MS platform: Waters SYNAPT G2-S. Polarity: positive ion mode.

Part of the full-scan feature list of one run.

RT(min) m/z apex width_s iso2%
6.05 204.069 1.1e3 8 -
6.05 256.070 1.1e3 5 -
6.05 832.242 6.8e2 9 -
6.05 269.125 6.5e2 9 -
6.05 263.141 4.8e2 6 -
6.05 114.055 4.8e2 5 -
6.05 461.259 4.7e2 13 -
6.07 159.077 7.8e2 5 -
6.07 209.129 7.2e2 27 -
6.07 223.069 6.3e2 4 -
6.07 197.053 5.4e2 7 -
6.08 155.044 6.6e2 7 -
6.08 263.136 4.9e2 7 -
6.10 164.119 1.7e3 7 -
6.10 173.092 8.0e2 9 -
6.10 307.100 7.8e2 22 -
6.10 177.055 4.7e2 5 -
6.12 311.038 1.3e3 6 -
6.12 253.130 7.9e2 6 -
6.14 113.023 2.3e3 7 -
6.14 327.011 6.2e2 6 -
6.14 135.006 4.6e2 6 -
6.15 100.076 6.7e2 12 -
6.17 261.124 2.6e3 7 -
6.17 334.177 7.7e2 7 -
6.19 437.157 5.5e2 6 -
6.22 381.174 4.9e2 8 -
6.23 189.087 2.6e3 7 -
6.23 170.033 5.3e2 13 -
6.23 189.126 4.6e2 6 -
6.25 306.049 1.3e3 5 -
6.25 143.034 1.0e3 29 -
6.25 202.071 9.6e2 8 -
6.25 343.064 8.9e2 7 -
6.25 134.097 7.6e2 4 -
6.25 112.051 6.6e2 5 -
6.27 265.155 1.3e3 9 -
6.27 239.139 1.0e3 5 -
6.27 145.050 7.6e2 8 -
6.27 382.110 5.5e2 11 -
